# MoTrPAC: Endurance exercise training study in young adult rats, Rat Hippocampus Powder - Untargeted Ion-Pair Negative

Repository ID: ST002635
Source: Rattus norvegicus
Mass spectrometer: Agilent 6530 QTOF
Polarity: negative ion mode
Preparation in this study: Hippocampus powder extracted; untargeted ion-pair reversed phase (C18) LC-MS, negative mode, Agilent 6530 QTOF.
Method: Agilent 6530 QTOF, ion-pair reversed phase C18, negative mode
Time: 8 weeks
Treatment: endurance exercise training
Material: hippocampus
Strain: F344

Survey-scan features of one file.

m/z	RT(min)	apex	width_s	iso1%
479.014	1.06	1.6e4	5	24
756.989	1.06	9.2e3	5	-
772.964	1.06	7.6e3	5	-
741.013	1.06	7.0e3	5	-
576.998	1.06	6.4e3	5	-
201.039	1.08	6.0e3	4	-
856.971	1.08	5.0e3	4	-
1050.938	1.08	5.0e3	7	37
1075.935	1.10	7.5e3	7	96
712.950	1.11	1.2e5	7	20
614.967	1.11	1.2e5	7	15
696.975	1.11	1.1e5	7	16
794.958	1.11	1.1e5	7	21
141.026	1.11	1.1e5	7	6
810.933	1.11	1.0e5	7	20
630.942	1.11	8.4e4	7	16
728.925	1.11	7.2e4	7	18
516.984	1.11	6.9e4	7	14
990.925	1.11	6.6e4	7	33
908.916	1.11	6.4e4	7	23
532.959	1.11	5.9e4	7	16
434.976	1.11	5.7e4	7	13
1088.908	1.11	4.4e4	7	34
336.993	1.11	4.0e4	7	12
1170.916	1.11	3.6e4	7	46
403.026	1.11	3.1e4	7	13
1154.941	1.11	2.9e4	7	42
924.891	1.11	2.7e4	7	32
646.917	1.11	2.6e4	7	15
1104.883	1.11	2.4e4	7	35
450.951	1.11	2.2e4	7	-
1040.982	1.11	2.1e4	7	34
548.934	1.11	2.0e4	7	13
239.009	1.11	2.0e4	7	12
744.900	1.11	1.8e4	7	19
305.043	1.11	1.8e4	7	13
1022.876	1.11	1.7e4	7	26
223.034	1.11	1.5e4	7	-
59.018	1.11	1.2e4	10	-
842.884	1.11	1.1e4	7	22
